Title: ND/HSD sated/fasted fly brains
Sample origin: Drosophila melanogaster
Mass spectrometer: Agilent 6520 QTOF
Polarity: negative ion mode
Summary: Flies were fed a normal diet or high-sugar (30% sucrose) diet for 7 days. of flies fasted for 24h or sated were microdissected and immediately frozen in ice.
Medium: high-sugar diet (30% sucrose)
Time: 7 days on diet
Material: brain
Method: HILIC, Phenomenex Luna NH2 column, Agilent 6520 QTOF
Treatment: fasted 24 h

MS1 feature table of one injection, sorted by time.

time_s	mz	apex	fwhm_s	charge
1652	777.467	7.5e2	11	-
1652	276.929	7.5e2	35	-
1652	400.861	7.3e2	68	-
1652	330.977	6.5e2	13	-
1653	283.265	1.4e3	30	-
1653	475.299	1.4e3	10	1
1653	595.788	9.7e2	21	-
1653	432.830	9.0e2	29	-
1653	560.811	8.5e2	5	-
1654	631.254	1.2e3	9	1
1654	317.893	8.0e2	50	-
1655	208.070	1.3e3	28	-
1655	330.917	8.3e2	11	-
1656	285.046	7.9e2	9	-
1657	174.059	8.5e2	63	-
1657	740.521	7.0e2	33	-
1658	728.558	1.0e3	52	-
1659	270.883	1.9e3	15	-
1659	413.823	1.5e3	21	-
1659	413.873	1.5e3	9	-
1659	314.904	8.0e2	8	-
1659	621.828	7.7e2	19	-
1660	354.855	1.2e3	106	-
1661	516.800	9.7e2	9	-
1661	366.884	7.2e2	5	-
1662	742.537	1.2e3	23	-
1662	173.078	9.9e2	19	-
1662	726.544	9.2e2	18	1
1662	640.785	8.3e2	29	-
1662	285.048	7.5e2	20	-
1662	967.997	6.6e2	14	-
1663	196.905	1.2e3	21	-
1663	212.918	7.2e2	12	-
1664	199.172	7.3e2	33	-
1665	672.755	8.3e2	65	-
1666	287.912	1.2e3	55	-
1666	672.751	6.6e2	13	-
1667	208.067	1.0e3	7	-
1667	459.830	7.4e2	31	-
1667	168.962	6.4e2	10	-
